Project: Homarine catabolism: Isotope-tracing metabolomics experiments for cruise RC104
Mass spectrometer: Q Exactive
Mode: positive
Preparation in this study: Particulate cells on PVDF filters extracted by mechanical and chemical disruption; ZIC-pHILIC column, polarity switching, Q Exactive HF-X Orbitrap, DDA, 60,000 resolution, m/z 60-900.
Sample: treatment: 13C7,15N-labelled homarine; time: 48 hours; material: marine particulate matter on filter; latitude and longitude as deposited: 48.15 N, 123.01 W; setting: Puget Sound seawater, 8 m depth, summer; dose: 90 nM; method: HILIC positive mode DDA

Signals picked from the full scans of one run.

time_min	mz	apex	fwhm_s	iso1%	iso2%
11.59	112.100	8.8e3	27	-	-
11.59	217.129	8.2e3	17	-	-
11.61	195.068	6.7e4	17	-	-
11.61	314.997	5.3e4	34	13	-
11.61	143.055	1.6e4	73	-	-
11.61	194.102	1.3e4	19	-	-
11.61	254.999	1.2e4	19	-	-
11.61	131.047	1.2e4	19	-	-
11.61	178.071	1.2e4	33	-	-
11.61	154.005	1.0e4	12	-	-
11.61	184.144	9.4e3	59	-	-
11.64	127.073	2.4e4	32	-	-
11.64	110.027	2.3e4	17	-	-
11.64	396.970	2.3e4	35	44	-
11.64	437.996	2.2e4	34	46	47
11.64	414.980	1.2e4	31	-	-
11.64	184.108	1.2e4	17	-	-
11.64	192.062	1.1e4	46	-	-
11.64	142.002	9.3e3	31	-	-
11.64	307.956	9.1e3	25	-	-
11.64	144.065	9.0e3	8	-	-
11.64	273.126	8.1e3	13	-	-
11.66	318.112	6.5e4	174	-	-
11.66	231.983	6.5e4	34	-	-
11.66	269.010	5.9e4	37	26	34
11.66	105.043	3.9e4	49	-	-
11.66	201.039	2.9e4	38	-	-
11.66	207.072	2.9e4	209	-	-
11.66	286.113	2.6e4	22	-	-
11.66	138.027	2.6e4	105	-	-
11.66	340.267	1.9e4	175	-	-
11.66	152.093	1.6e4	20	-	-
11.66	219.989	1.6e4	26	-	-
11.66	275.123	1.6e4	18	-	-
11.66	496.917	1.1e4	34	-	-
11.66	103.087	1.0e4	61	-	-
11.66	178.082	9.7e3	12	-	-
11.66	163.524	9.6e3	36	-	-
11.66	193.133	8.8e3	25	-	-
11.66	352.259	8.4e3	13	-	-
11.66	158.096	8.2e3	7	-	-
11.68	241.019	4.2e4	31	-	-
11.68	101.071	3.5e4	23	-	-
11.68	141.014	2.1e4	175	-	-
11.68	239.985	1.9e4	31	-	-
11.68	453.974	1.2e4	28	-	-
11.68	126.035	8.9e3	23	-	-
11.68	186.185	8.2e3	18	-	-
11.71	237.987	4.1e4	34	-	-
11.71	125.076	3.8e4	14	-	-
11.71	148.073	3.1e4	19	-	-
11.71	171.076	2.6e4	19	-	-
11.71	225.207	2.1e4	106	-	-
11.71	238.988	1.9e4	28	-	-
11.71	158.986	1.8e4	24	-	-
11.71	501.913	1.1e4	31	-	-
11.71	156.065	9.7e3	17	-	-
11.71	240.142	8.6e3	12	-	-
11.71	73.078	8.3e3	14	-	-
11.73	199.006	4.6e4	54	-	-
11.73	314.000	3.9e4	41	-	-
11.73	221.023	3.4e4	38	-	-
11.73	84.058	3.2e4	61	-	-
11.73	210.072	2.9e4	19	-	-
11.73	215.089	1.5e4	49	-	-
11.73	167.013	1.2e4	176	-	-
11.73	134.096	1.1e4	14	-	-
11.73	135.067	1.0e4	17	-	-
11.73	222.024	9.3e3	30	-	-
11.73	133.063	7.8e3	21	-	-
11.75	114.111	6.1e4	52	-	-
11.75	173.092	2.8e4	25	-	-
11.75	140.004	2.4e4	38	-	-
11.75	267.976	2.1e4	23	-	-
11.75	253.964	2.0e4	31	-	-
11.75	523.895	1.1e4	12	-	-
11.75	209.052	8.9e3	75	-	-
11.75	275.091	8.4e3	24	-	-
11.75	189.123	8.1e3	11	-	-
11.77	73.532	4.3e4	240	-	-
11.77	223.986	1.7e4	38	-	-
11.77	301.139	1.3e4	38	-	-
11.77	66.034	1.3e4	116	-	-
11.77	237.001	1.2e4	32	-	-
11.77	352.980	9.9e3	31	-	-
11.77	279.001	9.0e3	11	-	-
11.77	145.985	9.0e3	8	-	-
11.77	290.268	8.9e3	35	-	-
11.77	165.030	8.5e3	18	-	-
11.77	141.022	7.7e3	13	-	-
11.80	160.060	9.4e3	18	-	-
11.82	226.021	2.3e4	43	-	-
11.82	288.084	1.1e4	19	-	-
11.82	168.050	1.0e4	174	-	-
11.82	392.287	9.1e3	17	-	-
11.82	62.982	9.1e3	52	-	-
11.82	98.072	8.6e3	30	-	-
11.84	348.070	2.5e4	33	-	-
11.84	115.060	1.5e4	36	-	-
11.84	491.223	1.4e4	21	-	-
11.84	472.192	1.3e4	22	-	-
11.84	542.939	8.7e3	24	-	-
11.87	308.129	5.8e4	22	28	-
11.87	170.057	2.2e4	26	-	-
11.87	261.055	1.8e4	21	-	-
11.87	223.021	1.1e4	31	-	-
11.87	164.612	8.5e3	27	-	-
11.89	127.073	3.2e4	173	-	-
11.89	120.972	2.4e4	37	-	-
11.89	175.108	1.4e4	17	-	-
11.89	123.394	1.2e4	93	-	-
11.89	185.026	1.1e4	55	-	-
11.91	115.059	2.1e4	35	-	-
11.91	319.113	2.1e4	24	-	-
11.91	196.057	1.8e4	21	-	-
11.91	286.150	1.4e4	14	-	-
11.91	186.944	1.0e4	20	-	-
11.91	273.127	9.0e3	10	-	-
11.91	117.102	7.9e3	7	-	-
11.94	266.123	5.8e4	28	-	-
11.94	195.974	3.3e4	33	-	-
11.94	190.071	2.3e4	20	-	-
11.94	239.964	1.3e4	34	-	-
11.94	198.997	1.0e4	15	-	-
11.94	247.129	9.6e3	31	-	-
11.94	159.008	8.4e3	8	-	-
11.94	127.039	8.4e3	11	-	-
11.94	114.105	8.4e3	21	-	-
11.94	167.043	8.3e3	14	-	-
11.96	88.040	4.0e4	28	-	-
11.96	284.196	3.6e4	175	-	-
11.96	365.093	2.3e4	16	-	-
11.96	190.956	9.9e3	31	-	-
11.96	128.953	9.2e3	32	-	-
11.96	144.077	8.8e3	14	-	-
11.96	198.011	7.8e3	14	-	-
11.96	261.946	7.8e3	13	-	-
11.98	141.006	3.5e4	33	17	-
11.98	235.128	1.1e4	24	-	-
11.98	91.054	1.1e4	34	-	-
11.98	171.061	9.9e3	8	-	-
12.01	179.054	2.5e4	52	-	-
12.01	139.028	1.0e4	10	-	-
12.01	154.005	9.7e3	38	-	-
12.01	145.985	7.9e3	13	-	-
12.01	97.084	7.6e3	21	-	-
12.03	142.048	1.1e4	17	-	-
12.03	396.394	1.0e4	38	-	-
12.03	99.041	9.5e3	14	-	-
12.03	267.126	8.8e3	10	-	-
12.03	97.029	8.7e3	11	-	-
12.03	126.035	8.2e3	14	-	-
12.06	155.087	8.9e3	16	-	-
12.06	178.082	7.7e3	17	-	-
12.06	142.123	7.6e3	21	-	-
12.08	132.065	4.9e4	24	-	-
12.08	388.181	2.8e4	25	-	-
12.08	238.032	2.0e4	20	-	-
12.08	263.106	1.8e4	13	-	-
12.08	69.034	1.2e4	13	-	-
12.08	228.099	1.1e4	13	-	-
12.08	140.011	9.5e3	10	-	-
12.08	123.015	7.6e3	38	-	-
12.10	279.059	5.0e4	17	-	-
12.10	274.068	4.3e4	22	-	-
12.10	217.060	3.4e4	17	-	-
12.10	198.052	2.5e4	17	-	-
12.10	117.066	1.9e4	41	-	-
12.10	308.116	1.5e4	18	-	-
12.10	325.112	1.4e4	29	-	-
12.10	281.056	1.1e4	17	-	-
12.10	195.088	8.8e3	23	-	-
12.13	238.045	3.1e4	20	-	-
12.13	295.036	2.0e4	18	-	-
12.13	219.067	1.4e4	17	-	-
12.13	352.030	1.2e4	25	-	-
12.13	223.033	1.1e4	15	-	-
12.13	421.668	1.1e4	26	-	-
12.13	169.046	1.1e4	14	-	-
12.13	71.069	9.8e3	150	-	-
12.13	91.055	9.2e3	33	-	-
12.13	123.065	8.6e3	25	-	-
12.13	136.021	8.5e3	48	-	-
12.15	174.076	3.2e4	21	-	-
12.15	229.067	2.8e4	26	-	-
12.15	257.153	2.5e4	26	-	-
12.15	336.052	2.3e4	14	-	-
12.15	134.063	2.1e4	24	-	-
12.15	333.060	1.9e4	15	-	-
12.15	381.079	1.8e4	11	-	-
12.15	257.099	1.5e4	14	-	-
12.15	332.145	1.4e4	24	-	-
12.15	106.053	1.3e4	84	-	-
12.15	235.035	9.9e3	20	-	-
12.15	134.117	9.3e3	40	-	-
12.15	165.146	8.8e3	149	-	-
12.17	317.082	6.2e4	20	-	-
12.17	171.076	5.6e4	22	-	-
12.17	268.060	3.0e4	25	-	-
12.17	131.118	2.6e4	176	-	-
12.17	95.049	2.5e4	36	-	-
12.17	260.150	2.3e4	171	-	-
12.17	242.078	2.2e4	17	-	-
12.17	131.034	1.9e4	24	-	-
12.17	103.052	1.9e4	20	-	-
12.17	87.049	1.8e4	20	-	-
12.17	106.069	1.7e4	25	-	-
12.17	107.066	1.6e4	11	-	-
12.17	134.057	1.5e4	22	-	-
12.17	253.079	1.5e4	22	-	-
12.17	188.067	1.4e4	25	-	-
12.17	338.182	1.3e4	11	-	-
12.17	81.521	1.2e4	76	-	-
12.17	88.052	1.1e4	18	-	-
12.17	135.060	1.1e4	21	-	-
12.17	294.060	1.0e4	26	-	-
12.17	107.061	9.7e3	46	-	-
12.17	232.050	9.5e3	11	-	-
12.17	167.043	9.1e3	10	-	-
12.20	153.071	5.5e4	22	-	-
12.20	89.055	4.9e4	24	-	-
12.20	308.040	3.4e4	26	-	-
12.20	80.050	2.3e4	41	-	-
12.20	409.110	2.1e4	14	-	-
12.20	249.015	2.0e4	26	-	-
12.20	206.077	1.9e4	24	-	-
12.20	385.085	1.8e4	13	-	-
12.20	85.029	1.7e4	29	-	-
12.20	192.024	1.4e4	25	-	-
12.20	147.595	1.0e4	20	-	-
12.20	245.061	9.7e3	17	-	-
12.20	99.056	9.7e3	77	-	-
12.20	359.023	9.6e3	28	-	-
12.20	322.099	9.5e3	10	-	-
12.20	232.004	8.9e3	29	-	-
12.22	180.062	5.8e4	19	-	-
12.22	85.042	5.6e4	22	-	-
12.22	136.064	5.0e4	25	-	-
12.22	168.078	2.3e4	31	-	-
12.22	339.064	2.3e4	20	-	-
12.22	87.055	1.9e4	22	-	-
12.22	253.083	1.8e4	29	-	-
12.22	259.030	1.0e4	15	-	-
12.22	275.098	9.9e3	17	-	-
12.22	258.096	9.1e3	11	-	-
12.22	276.139	8.9e3	17	-	-
12.24	233.038	5.5e4	28	-	-
12.24	527.158	2.5e4	21	-	-
12.24	219.073	1.3e4	17	-	-
12.24	147.092	1.2e4	50	-	-
12.26	270.148	1.3e4	28	-	-
12.26	99.988	1.1e4	72	-	-
12.26	203.114	1.1e4	14	-	-
12.26	82.066	1.0e4	27	-	-
12.26	156.984	9.6e3	12	-	-
12.26	272.171	9.0e3	21	-	-
12.26	221.088	9.0e3	18	-	-
12.26	99.531	8.9e3	19	-	-
12.29	307.006	1.5e4	26	-	-
12.29	224.036	1.0e4	130	-	-
12.29	133.054	1.0e4	24	-	-
12.31	357.026	2.8e4	26	34	-
12.31	101.083	2.2e4	10	-	-
12.31	111.055	1.5e4	109	-	-
12.31	528.034	1.1e4	15	-	-
12.31	261.143	1.1e4	77	-	-
12.33	162.076	6.4e4	22	-	-
12.33	382.065	5.7e4	21	-	-
12.33	292.062	3.6e4	26	-	-
12.33	341.038	2.0e4	16	-	-
12.33	341.051	1.7e4	21	-	-
12.33	538.197	1.5e4	19	-	-
12.33	212.060	1.4e4	22	-	-
12.33	145.985	7.9e3	40	-	-
12.36	246.156	3.9e4	21	-	-
12.36	95.049	3.2e4	29	-	-
12.36	337.099	2.2e4	19	-	-
12.36	144.065	1.8e4	21	-	-
12.36	398.042	1.8e4	22	-	-
12.36	291.028	1.7e4	28	-	-
12.36	215.089	1.2e4	14	-	-
12.38	373.004	8.8e3	22	-	-
12.38	143.081	8.1e3	11	-	-
12.38	144.102	7.6e3	17	-	-
12.41	181.047	3.1e4	177	-	-
12.41	219.097	2.4e4	25	-	-
12.41	86.097	2.4e4	50	-	-
12.41	331.131	1.6e4	18	-	-
12.41	185.070	1.4e4	24	-	-
12.41	220.081	1.4e4	18	-	-
12.41	488.091	1.3e4	18	-	-
12.41	98.060	9.6e3	20	-	-
12.41	363.020	9.1e3	14	-	-
12.43	118.061	2.7e4	14	-	-
12.43	285.144	2.1e4	32	-	-
12.43	218.150	1.9e4	18	-	-
12.43	523.206	1.6e4	29	-	-
12.43	233.124	1.3e4	15	-	-
12.43	145.934	1.1e4	13	-	-
12.43	262.050	9.8e3	20	-	-
12.43	234.185	9.4e3	46	-	-
12.43	350.053	8.5e3	7	-	-
12.45	276.166	1.2e4	35	-	-
12.45	114.105	7.6e3	70	-	-
12.47	206.055	2.1e4	25	-	-
12.47	125.000	1.3e4	29	-	-
12.47	700.249	1.0e4	22	-	-
12.50	187.126	9.5e3	38	-	-
12.50	106.038	8.1e3	85	-	-
12.50	74.033	8.0e3	14	-	-
12.50	290.268	7.8e3	85	-	-
12.52	383.399	2.9e4	178	-	-
12.52	145.061	1.6e4	21	-	-
12.52	99.041	1.1e4	21	-	-
12.52	156.042	8.5e3	10	-	-
12.52	264.090	8.5e3	18	-	-
12.52	205.082	7.6e3	7	-	-
12.54	267.077	1.2e4	19	-	-
12.54	89.071	1.2e4	110	-	-
12.54	321.037	8.9e3	24	-	-
12.54	153.050	8.1e3	119	-	-
12.57	141.006	2.4e4	6	-	-
12.57	685.258	1.6e4	32	-	-
12.59	265.079	5.2e4	27	-	-
12.59	120.102	2.2e4	36	-	-
12.59	254.044	1.6e4	28	-	-
12.59	276.119	1.4e4	22	-	-
12.59	286.212	7.7e3	18	-	-
12.61	199.041	6.4e4	18	-	-
12.61	140.015	2.3e4	178	-	-
12.61	219.022	1.9e4	29	-	-
12.61	258.082	1.2e4	13	-	-
12.61	862.302	8.6e3	11	-	-
12.61	134.117	8.6e3	11	-	-
12.61	501.913	8.4e3	13	-	-
12.61	88.089	7.6e3	15	-	-
12.64	281.057	1.1e4	23	-	-
12.64	453.974	9.9e3	21	-	-
12.64	104.908	8.7e3	13	-	-
12.64	146.081	8.7e3	26	-	-
12.64	521.148	8.6e3	17	-	-
12.64	248.160	8.5e3	17	-	-
12.64	242.995	7.9e3	19	-	-
12.64	101.035	7.6e3	21	-	-
12.66	140.011	3.7e4	32	-	-
12.66	238.067	3.2e4	28	-	-
12.66	180.109	9.9e3	14	-	-
12.68	88.040	2.7e4	32	-	-
12.68	177.051	1.1e4	34	-	-
12.68	122.688	1.0e4	64	-	-
12.68	192.062	9.2e3	36	-	-
12.68	116.034	7.7e3	10	-	-
12.70	236.017	1.6e4	31	-	-
12.70	136.021	9.6e3	109	-	-
12.70	335.063	7.8e3	26	-	-
12.73	223.056	1.4e4	19	-	-
12.73	204.086	1.3e4	33	-	-
12.73	275.134	1.3e4	19	-	-
12.73	278.047	1.2e4	19	-	-
12.73	399.144	1.2e4	18	-	-
12.73	141.022	9.0e3	95	-	-
12.73	205.082	8.1e3	12	-	-
12.75	684.255	5.3e4	32	-	-
12.75	205.118	4.5e4	25	-	-
12.75	187.144	3.0e4	25	-	-
12.75	277.043	2.1e4	32	-	-
12.75	190.047	1.5e4	31	-	-
12.75	142.048	1.3e4	64	-	-
12.75	608.088	1.0e4	15	-	-
12.75	294.024	9.2e3	28	-	-
12.75	123.065	7.6e3	57	-	-
12.77	215.089	1.8e4	12	-	-
12.77	277.013	9.1e3	28	-	-
12.77	358.201	8.0e3	29	-	-
12.80	197.041	3.2e4	31	-	-
12.80	201.034	3.1e4	29	-	-
12.80	139.988	1.1e4	48	-	-
12.80	320.109	1.0e4	80	-	-
12.80	230.991	9.2e3	26	-	-
12.80	154.005	9.1e3	15	-	-
12.80	300.965	7.8e3	25	-	-
12.82	179.073	6.7e4	5	-	-
12.82	143.081	5.6e4	7	-	-
12.82	159.076	4.3e4	5	-	-
12.82	141.006	4.1e4	7	-	-
12.82	153.090	3.0e4	7	-	-
12.82	144.102	2.8e4	10	-	-
12.82	169.093	1.7e4	10	-	-
12.82	99.092	1.5e4	7	-	-
12.82	143.003	1.5e4	5	-	-
12.82	159.017	1.3e4	8	-	-
12.82	74.024	1.3e4	26	-	-
12.82	178.122	1.2e4	50	-	-
12.82	134.081	1.1e4	8	-	-
12.82	130.134	8.9e3	91	-	-
12.82	262.103	7.7e3	21	-	-
12.84	324.123	4.5e4	17	-	-
12.84	95.049	2.9e4	11	-	-
12.84	195.003	1.1e4	32	-	-
12.84	213.018	8.9e3	21	-	-
